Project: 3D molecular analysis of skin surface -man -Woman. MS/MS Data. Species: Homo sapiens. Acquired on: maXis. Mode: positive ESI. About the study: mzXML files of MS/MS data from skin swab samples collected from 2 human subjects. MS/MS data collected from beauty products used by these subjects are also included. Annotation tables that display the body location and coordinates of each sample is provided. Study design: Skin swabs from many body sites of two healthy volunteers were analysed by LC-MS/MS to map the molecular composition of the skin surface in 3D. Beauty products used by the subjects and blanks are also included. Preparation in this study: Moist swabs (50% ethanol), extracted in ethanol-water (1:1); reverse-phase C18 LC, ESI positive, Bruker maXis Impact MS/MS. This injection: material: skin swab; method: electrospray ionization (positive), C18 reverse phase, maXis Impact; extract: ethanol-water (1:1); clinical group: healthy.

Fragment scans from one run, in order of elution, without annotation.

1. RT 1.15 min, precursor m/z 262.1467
strong (>30%): 132.0997 188.9877 191.0259 130.0077 198.1324
medium (5-30%): 244.1120 199.0916 203.0026 220.0858 203.0452

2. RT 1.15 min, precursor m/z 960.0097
strong (>30%): 284.0939 958.3198 832.5679 704.1769 821.4249 787.0333 915.9200 573.9811 810.3004 183.0704

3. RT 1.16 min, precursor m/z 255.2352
strong (>30%): 237.2158 224.1314 215.1946 229.2220 195.1436 253.1176 234.9888 183.8711 166.0501 193.9693

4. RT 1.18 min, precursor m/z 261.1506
strong (>30%): 132.0997 223.0439 259.0923 244.1251 227.1328 142.9305 215.0807 237.0219 215.0282 152.1000

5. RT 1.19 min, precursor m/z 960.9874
strong (>30%): 700.9012 710.0247 806.6224 834.3318 225.0172 400.1755 676.8224 755.7609 581.9521 664.0637

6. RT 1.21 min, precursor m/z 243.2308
strong (>30%): 183.0966 243.2305 183.0085 203.1898 229.1256 181.0859 183.9844 241.1082
medium (5-30%): 199.1674 182.0755

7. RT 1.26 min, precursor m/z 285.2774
strong (>30%): 285.2754 177.1123 225.1070 154.9902 237.0127 283.1756 118.0861 222.1100 114.9391 221.0228

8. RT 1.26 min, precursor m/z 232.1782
strong (>30%): 186.1639 146.0451 192.9866 144.9936 132.1037 100.9642 162.9337 161.9546 105.0685

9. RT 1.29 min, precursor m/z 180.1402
strong (>30%): 141.9582 112.9930 165.9297 165.1590 136.0813 124.0506 147.0715

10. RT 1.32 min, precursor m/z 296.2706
strong (>30%): 294.2393 177.0098 237.1189 262.1798 207.0089 241.1607
medium (5-30%): 140.1814 279.2275 142.1226 124.0085

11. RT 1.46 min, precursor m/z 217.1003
strong (>30%): 193.0030 199.9487 139.0713 215.1972 174.9916 201.0111 79.0820 133.0545
medium (5-30%): 179.9974 185.8515

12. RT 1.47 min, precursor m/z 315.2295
strong (>30%): 221.0373 131.0056 220.2126 193.0666 255.0905 313.1784 313.2686 254.0871 157.1007 275.1684

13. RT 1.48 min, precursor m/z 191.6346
strong (>30%): 147.1171 145.9896 131.9618 116.9576 132.0990 174.9864 125.9886 149.9647 166.9256 178.9603

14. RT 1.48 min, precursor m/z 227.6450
strong (>30%): 225.1083 209.0640 186.9547 113.9596 115.0179 184.9979 191.1770 128.9501 151.0340 164.9772

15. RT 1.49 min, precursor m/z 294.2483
strong (>30%): 160.1334
medium (5-30%): 161.1364 294.2505 206.0194 161.0566 134.1197 235.0818 292.1266 125.8726 142.1221

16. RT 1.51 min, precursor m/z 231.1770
strong (>30%): 229.0158 229.1649 164.9109 141.0547 144.9553 199.1282 210.9967 229.2168 185.1648 197.0834

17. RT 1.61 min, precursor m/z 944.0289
strong (>30%): 645.9471 625.8286 424.7389 842.6190 175.0314 306.0200 554.9883 857.1175 625.1317 749.7113

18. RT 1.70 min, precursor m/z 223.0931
strong (>30%): 182.9898 223.0918 96.0444 188.9824 141.9591 174.0744 115.0352 152.9684 179.0591 203.0170

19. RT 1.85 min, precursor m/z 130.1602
strong (>30%): 130.1589
medium (5-30%): 116.0597 112.9569 113.9575
weak (<5%): 90.9965

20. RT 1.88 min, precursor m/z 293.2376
strong (>30%): 160.1318 293.2408
medium (5-30%): 139.0365 161.0642 166.0847 140.0353 284.7819 202.9940 112.0514 161.1378

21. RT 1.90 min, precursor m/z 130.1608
strong (>30%): 130.1590 110.0548
medium (5-30%): 88.9296 99.9787 112.0303 113.9585

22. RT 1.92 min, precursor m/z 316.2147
strong (>30%): 316.2141 216.1247
medium (5-30%): 102.0891 301.1098 197.0468 279.2340 296.1643 116.0640 254.1014 298.2228

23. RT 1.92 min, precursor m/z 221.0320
strong (>30%): 182.9734 185.1177 188.1103 130.9943 188.0394 147.1051 157.8099 139.9552 205.0777 113.0881

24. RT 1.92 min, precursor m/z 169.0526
strong (>30%): 127.0362 153.1275 109.0258 167.0722 144.0842 151.0936 141.9470 151.0708 111.0138 98.9743

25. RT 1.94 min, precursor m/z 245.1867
strong (>30%): 245.1893 222.9887 236.1311 160.1613 211.0602 209.1505 186.9168 120.0950
medium (5-30%): 126.0893 183.0974

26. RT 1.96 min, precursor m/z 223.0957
strong (>30%): 223.0948
medium (5-30%): 175.0630 197.1001 176.0650 221.0288 156.9912 183.9791 188.0123 193.0669 221.0833

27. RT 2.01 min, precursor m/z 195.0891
strong (>30%): 195.0891 186.9767 164.9825 174.9892 136.0720 152.0387 165.0924 147.9779 138.0641 175.9911

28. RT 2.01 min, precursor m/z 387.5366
strong (>30%): 381.8656 161.0971 298.1440 187.1073 385.1393 325.2233 215.1479 270.1114 143.1137 331.1323

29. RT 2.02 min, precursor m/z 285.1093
strong (>30%): 283.1496 229.1196 182.1615 267.0066 223.0926 227.0188 112.0304 164.9825 283.2660 239.0607

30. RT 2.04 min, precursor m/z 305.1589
strong (>30%): 212.0937 154.0798 137.0618 217.0964 275.1621 115.9333 207.0691 138.0571 257.2473 287.0805

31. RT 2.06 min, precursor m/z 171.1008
strong (>30%): 171.0978 169.0466 154.0426 151.1561 109.0279 110.9725 111.0257
medium (5-30%): 111.0089 143.1255

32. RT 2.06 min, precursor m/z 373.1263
strong (>30%): 373.1277 227.1716 197.0636 282.9980 129.0541 371.1074
medium (5-30%): 189.1217 285.0237 197.0190 371.1419

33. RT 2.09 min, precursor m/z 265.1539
strong (>30%): 265.1539 171.1143 219.1770 146.0616 109.0984 121.0826 207.0659 120.0787 263.1415 206.1133

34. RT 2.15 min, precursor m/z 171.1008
strong (>30%): 171.0995 148.8117
medium (5-30%): 154.1315 125.0588 131.0512 130.0053 150.0159 155.9678 110.9753 152.0042

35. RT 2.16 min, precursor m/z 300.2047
strong (>30%): 137.0582 257.2516 283.1761
medium (5-30%): 268.0699 283.2892 253.0983 122.0350 211.0571 255.7139 99.9806

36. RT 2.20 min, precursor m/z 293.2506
strong (>30%): 160.1331 161.1299
medium (5-30%): 273.2114 159.0701 118.9375 139.0306 119.0547 231.0816 142.1237 147.0159

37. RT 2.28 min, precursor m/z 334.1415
strong (>30%): 334.1399 188.0706 205.1014 167.0668 303.1263 122.0371 138.0616 223.1044 173.0803 315.1246

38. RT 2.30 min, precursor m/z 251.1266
strong (>30%): 251.1266 189.1133 171.0961 233.0856 203.0647 235.1318 233.0582 118.9981 133.1119 190.0422

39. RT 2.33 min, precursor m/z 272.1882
strong (>30%): 272.1876 253.1616 202.0536
medium (5-30%): 227.0545 247.0152 140.1530 230.2172 239.0820 173.0908 253.0318

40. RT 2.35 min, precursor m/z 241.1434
strong (>30%): 239.0883 239.1220 191.0698 221.0374 217.0874 225.1405 137.1046 163.0402 123.0197 105.0705

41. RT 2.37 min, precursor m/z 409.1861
strong (>30%): 409.1872 236.0975
medium (5-30%): 120.0797 311.0607 407.2532 277.1066 381.7372 361.1234 389.3768 295.9933

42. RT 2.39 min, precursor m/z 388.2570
strong (>30%): 371.2289 388.2534
medium (5-30%): 210.0468 343.0953 187.9442 201.0059 131.0811 326.6643 369.2126 336.1563

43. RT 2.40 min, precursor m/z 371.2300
strong (>30%): 371.2259 369.1781 366.1635 269.0627 133.0847 191.0948 198.1270 353.2776 369.2134 298.2027

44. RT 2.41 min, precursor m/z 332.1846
strong (>30%): 143.1171 162.0857 317.8506 202.0771 163.0531 201.1219 105.0706 260.1091 163.0785 196.0565

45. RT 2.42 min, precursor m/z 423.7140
strong (>30%): 303.1822 279.0979 123.0463 251.1236 367.0701 287.0636 280.0396 366.0147 366.1518 150.0672

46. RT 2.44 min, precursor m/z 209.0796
strong (>30%): 209.0787 133.1028 190.9625 160.9959 193.1413 111.9755 113.0627 153.0906 195.1239
medium (5-30%): 207.1004

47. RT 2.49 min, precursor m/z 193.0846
strong (>30%): 172.9785 149.9478 148.9892 109.0301 191.0755 147.1125 147.0401 152.0362 177.1123 180.1232

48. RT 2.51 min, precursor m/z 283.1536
strong (>30%): 283.1509
medium (5-30%): 248.2712 183.1135 126.9107 265.1363 206.9803 175.0023 139.0362 103.0727 184.1328

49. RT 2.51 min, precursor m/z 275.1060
strong (>30%): 202.0849 188.0722 167.0749 159.0866 197.0832
medium (5-30%): 142.0680 182.1614 243.1761 273.1255 127.0520

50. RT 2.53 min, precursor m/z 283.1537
strong (>30%): 283.1494
medium (5-30%): 221.0286 220.1271 281.0981 188.9794 247.2406 268.2665 281.1335 273.9715 267.1236

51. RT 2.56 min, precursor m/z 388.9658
strong (>30%): 384.4616 384.7101 387.1053 387.2368 253.0923 311.7035 384.9640 384.4055 260.1506 379.9585

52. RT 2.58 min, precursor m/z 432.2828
strong (>30%): 415.2528 432.2797
medium (5-30%): 371.2231 415.3019 395.6973 414.0769 177.1108 124.1149 130.0985 400.1078

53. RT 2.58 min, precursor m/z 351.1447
strong (>30%): 275.1662 318.9656 305.1013 209.0815 251.1583 289.8961 298.8660 248.9553 195.0101 265.1172

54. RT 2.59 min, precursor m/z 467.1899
strong (>30%): 467.1859 179.0270 253.0985 353.1763 278.1312 239.1284 283.1555 245.0021 282.0848 268.0677

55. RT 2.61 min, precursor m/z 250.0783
strong (>30%): 250.0761
medium (5-30%): 217.1446 230.0785 193.0640 116.0662 156.1121 159.0625 191.1031 204.1043 171.0000

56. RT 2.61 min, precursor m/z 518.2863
strong (>30%): 518.2819 348.8511 515.5275 515.0475 516.0552 458.2228 199.0803 239.1314 516.3049 181.0484

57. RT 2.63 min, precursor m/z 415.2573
strong (>30%): 353.9734 342.8665 406.7030 133.0862 396.1685 221.1402 397.2070 279.1012 312.2341 265.1618

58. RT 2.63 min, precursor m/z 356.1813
strong (>30%): 356.1778
medium (5-30%): 352.1971 147.1052 209.1048 157.1083 321.9832 133.0845 205.0322 211.1065 267.0553

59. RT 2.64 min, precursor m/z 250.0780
strong (>30%): 191.1057 147.0738 191.1407 120.9120 214.1199 193.0640 184.0519 119.0308 250.0744
medium (5-30%): 227.0937

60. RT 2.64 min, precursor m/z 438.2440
strong (>30%): 253.0890 129.0993 221.0777 318.6849 430.4713 149.0304 425.7564 327.1785 435.9140 143.1113

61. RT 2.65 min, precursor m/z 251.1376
strong (>30%): 191.1025 192.1043
medium (5-30%): 184.0573 231.1173 217.0552 139.1113 80.9083 157.1008 174.2213 157.1207

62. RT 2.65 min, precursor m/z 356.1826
strong (>30%): 356.1844 143.1184 228.0664 225.1006 228.0904 206.1651 123.0440 168.0641 282.6934 189.0751

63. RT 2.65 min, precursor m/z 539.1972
strong (>30%): 181.0484 353.2660 503.6571 175.0365 191.0753 367.0890 185.0928 193.0529 291.1104 341.1403

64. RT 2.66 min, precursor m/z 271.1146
strong (>30%): 271.1167
medium (5-30%): 230.9638 165.0744 251.1550 167.0712 128.9863 219.2127 151.0072 209.1156 251.0888

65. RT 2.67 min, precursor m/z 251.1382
strong (>30%): 191.1016
medium (5-30%): 213.1112 231.1187 190.1275 192.9715 181.1475 82.0112 157.0834 157.1183 198.0932

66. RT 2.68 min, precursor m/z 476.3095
strong (>30%): 459.2798 476.3088
medium (5-30%): 133.0855 137.0581 279.1511 441.9096 457.8651 400.1436 417.1035 120.0797

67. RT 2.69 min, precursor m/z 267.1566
strong (>30%): 267.1567 222.1603 210.1216 249.1501 157.0852 225.1067 226.1081 231.1181 249.1155 123.0816

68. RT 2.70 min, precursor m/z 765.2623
strong (>30%): 250.1153 765.2710 566.5717 718.8599 719.5004 223.1135 720.9852 186.0471 195.1018 257.1418

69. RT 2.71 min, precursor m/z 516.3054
strong (>30%): 499.2812 500.2851 513.2315 410.2183 498.2184 269.1114
medium (5-30%): 459.2798 129.0980 281.1562 391.1025

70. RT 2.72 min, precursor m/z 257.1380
strong (>30%): 257.1364
medium (5-30%): 197.0829 173.0411 132.9949 202.1160 127.1148 139.1066 255.1179 193.1220 221.0226

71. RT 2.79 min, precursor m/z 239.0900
strong (>30%): 239.0877 219.1012
medium (5-30%): 125.0612 120.0819 219.0626 235.2421 131.0833 201.0876 135.1149 188.0887

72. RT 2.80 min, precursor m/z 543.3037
strong (>30%): 543.2964 181.0457 494.4811 181.1797 524.9728 417.5061 127.0476 219.1048 313.0859 535.1953

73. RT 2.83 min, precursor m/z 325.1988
strong (>30%): 267.1583 323.1445 285.9961 149.9602 242.2193 305.0876 265.1066 147.0837 86.0040 285.2717

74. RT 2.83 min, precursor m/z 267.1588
strong (>30%): 265.1400 265.1062 249.1474
medium (5-30%): 192.1033 165.0109 217.0499 109.1030 195.0244 154.0800 137.0956

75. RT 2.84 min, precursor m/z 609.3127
strong (>30%): 609.3104
medium (5-30%): 367.1737 607.2477 606.4897 345.1372 233.0833 598.8777 606.2593 558.9484 311.1104

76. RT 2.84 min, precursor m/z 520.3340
strong (>30%): 520.3276 503.3044 504.3087 219.1002 468.0702 475.9132 369.1250 115.0522 433.1354 238.1174

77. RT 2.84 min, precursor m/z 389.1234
strong (>30%): 389.1193 324.0154
medium (5-30%): 370.1045 293.1383 136.0769 221.1149 332.6883 209.1538 381.7223 201.0935

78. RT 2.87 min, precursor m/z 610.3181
strong (>30%): 610.3131 278.9983 197.0862 573.9432 550.5571
medium (5-30%): 564.3337 529.1306 265.1206 557.6544 105.0665

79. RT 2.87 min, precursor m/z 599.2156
strong (>30%): 599.2083 230.0152 295.1414 564.0548 469.1422 596.3160 597.6259 343.1092 590.3117 99.0437

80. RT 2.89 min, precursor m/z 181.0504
strong (>30%): 181.0482
medium (5-30%): 123.0056 116.9749 179.0668 161.0591 113.0606 143.0232 151.0439 171.0676 110.0339

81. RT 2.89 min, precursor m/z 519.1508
strong (>30%): 519.1442
medium (5-30%): 421.1000 516.8645 511.2964 182.0495 263.0685 297.0760 463.1777 362.1980 502.1752

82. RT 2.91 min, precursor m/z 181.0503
strong (>30%): 181.0492
medium (5-30%): 179.1025 88.9916 141.9600 179.0720 98.9882 163.0810 121.0456 165.0924 110.0381

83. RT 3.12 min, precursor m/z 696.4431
strong (>30%): 696.4366
medium (5-30%): 618.3572 600.1966 518.0957 202.1215 554.0923 601.1965 553.5595 374.6928 351.1443

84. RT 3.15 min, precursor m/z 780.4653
strong (>30%): 774.7323 764.4366 759.9634 763.4357 757.0366 646.3714 705.3503 246.9906 249.0372 284.1478

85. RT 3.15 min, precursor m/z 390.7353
strong (>30%): 133.0852 382.2100 390.7363 381.2010 177.1177 272.1630 147.0788 140.9956 230.1114 316.1854

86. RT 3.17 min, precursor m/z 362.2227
strong (>30%): 362.2187 351.2008 221.1392 162.0627 133.0838 263.1477 265.1584 177.1103 236.2261 119.0461

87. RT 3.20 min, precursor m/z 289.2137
strong (>30%): 170.1533 213.1558 223.1670
medium (5-30%): 96.9553 181.0511 160.1311 149.8966 155.1091 146.1172 212.9785

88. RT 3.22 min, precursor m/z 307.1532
strong (>30%): 255.0367 305.1372 277.0735 237.1226 111.0781 149.0158 107.9625 227.1252 261.0951 91.0554

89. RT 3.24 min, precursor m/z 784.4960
strong (>30%): 784.4907 767.4571 761.0389
medium (5-30%): 687.0972 768.1157 123.0375 307.1548 219.1245 629.7578 668.3941

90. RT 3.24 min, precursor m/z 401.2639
strong (>30%): 395.2250 392.7440 276.1540 384.2343 177.1096 393.2426 133.0869
medium (5-30%): 393.7534 195.1007 384.7606

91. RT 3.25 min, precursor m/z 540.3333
strong (>30%): 534.2912 540.3294 532.3139 534.7936 535.2824 510.8064
medium (5-30%): 525.3057 526.2778 538.2828 129.1016

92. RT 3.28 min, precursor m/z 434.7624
strong (>30%): 181.0466 406.2545 233.0808 407.2454 433.0788 302.2025 275.1259 329.6854 318.0389 367.1199

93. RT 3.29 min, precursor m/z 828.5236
strong (>30%): 825.2755 804.5947 811.4886 525.5658 685.6113 723.1944 722.9964 425.1040 323.1522 343.0988

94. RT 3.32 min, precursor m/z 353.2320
strong (>30%): 353.2295 351.2097 351.1842 293.2061
medium (5-30%): 174.0612 313.1352 106.0746 351.2903 255.1354 347.1102

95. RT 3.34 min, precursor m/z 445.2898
strong (>30%): 443.1737 233.0763 445.2840 437.2753 436.7726 439.7587 428.2637 415.1470
medium (5-30%): 402.1568 437.9486

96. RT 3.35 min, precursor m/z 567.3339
strong (>30%): 564.7987 181.0473 551.3212 225.0770 415.2687 148.1306 470.2810 80.8744 219.0862 564.3197

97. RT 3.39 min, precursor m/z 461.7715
strong (>30%): 188.1014 458.8044 232.1303 265.1530 351.1784 447.2432 459.7837 394.0602 459.2822 298.1544

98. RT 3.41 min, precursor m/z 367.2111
strong (>30%): 367.2075 365.1925
medium (5-30%): 309.1655 124.0462 305.1399 219.0097 137.0559 251.1258 310.1616 322.1078

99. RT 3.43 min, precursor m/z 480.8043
strong (>30%): 480.7999 133.0830 472.7876 479.2627 339.7122 210.1114 254.1419 472.2795
medium (5-30%): 469.0949 215.1246

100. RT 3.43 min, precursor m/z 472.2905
strong (>30%): 472.2880 221.1345 177.1092 243.1528 470.2772 283.1702 459.2761 199.1243 133.0849
medium (5-30%): 309.1858

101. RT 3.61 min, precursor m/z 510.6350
strong (>30%): 283.1790 474.6673 503.2913 507.2548 493.9104 201.0735 250.1407 358.1118 401.8893 452.5281

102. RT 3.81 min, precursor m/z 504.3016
strong (>30%): 504.2967 254.1385 166.0911
medium (5-30%): 133.0856 497.3026 177.1115 295.6816 395.7090 482.2500 232.1338

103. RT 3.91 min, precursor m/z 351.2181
strong (>30%): 351.2140
medium (5-30%): 349.1936 293.1990 254.0809 160.8092 252.9971 161.1299 306.0963 251.0289
weak (<5%): 313.0997

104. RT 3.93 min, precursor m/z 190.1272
strong (>30%): 190.1252
medium (5-30%): 134.0689 149.9676 147.1220 133.0247 142.9779 159.1302 107.9500 121.9691 160.0756

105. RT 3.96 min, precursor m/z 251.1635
strong (>30%): 251.1597
medium (5-30%): 249.1437 181.0351 245.9594 231.1666 106.0705 211.9865 249.1062 233.1467 94.9998

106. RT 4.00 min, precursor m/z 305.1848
strong (>30%): 245.1502
medium (5-30%): 161.1123 246.1560 198.0653 258.1451 274.1463 152.0608 223.8039 265.1952 217.1463

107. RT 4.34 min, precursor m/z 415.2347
strong (>30%): 415.2333 171.1051
medium (5-30%): 227.1297 397.2208 369.1091 144.9480 308.2661 191.9375 229.0232 355.2027

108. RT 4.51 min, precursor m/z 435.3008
strong (>30%): 255.2346 433.2489 143.0708 303.6675 211.0371 139.0527 135.0016 237.2188 234.0044 127.0341

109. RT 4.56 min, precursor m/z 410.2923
strong (>30%): 223.1326 410.2921 269.1738 339.1917 254.1384 101.0583 265.1759 408.1295 137.0140 335.2156

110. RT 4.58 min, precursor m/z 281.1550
strong (>30%): 211.0786 201.8897 221.0299 266.2448 189.1572 212.0820 225.1155 193.0473 174.8759 239.1036

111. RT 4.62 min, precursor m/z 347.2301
strong (>30%): 226.2148 287.1967 345.2807
medium (5-30%): 293.0866 241.0989 107.0895 196.1707 265.1917 138.0594 177.0910

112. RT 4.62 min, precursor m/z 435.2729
strong (>30%): 435.2711 433.2565 375.2133
medium (5-30%): 433.2165 363.1494 329.2263 415.2415 209.0757 187.1372 333.1959

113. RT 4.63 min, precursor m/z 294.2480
strong (>30%): 160.1329 294.2471 142.1196
medium (5-30%): 163.0657 226.7911 161.1425 281.0595 288.1030 235.1329 159.1428

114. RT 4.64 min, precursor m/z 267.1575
strong (>30%): 267.1543 144.9912 226.1021 173.1329
medium (5-30%): 168.1081 265.1737 178.0936 227.0548 248.2431 113.0670

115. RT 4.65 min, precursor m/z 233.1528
strong (>30%): 230.1208 188.0902 132.0809 131.0012 231.0892 125.1324 211.1181
medium (5-30%): 197.0861 231.2604

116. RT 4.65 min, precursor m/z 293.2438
strong (>30%): 160.1327 293.2397
medium (5-30%): 161.1355 191.1277 183.1001 140.1249 255.2501 244.0837 223.1314 208.0325

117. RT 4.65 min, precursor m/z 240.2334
strong (>30%): 240.2329
medium (5-30%): 205.1235 214.1012 170.9978 106.8467 221.0228 130.9989 137.0581 221.2211 238.1354

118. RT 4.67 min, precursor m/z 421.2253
strong (>30%): 419.2445 280.1661 401.1594 147.1197 419.2983 321.0626 275.1191 248.9585 385.2681 404.2825
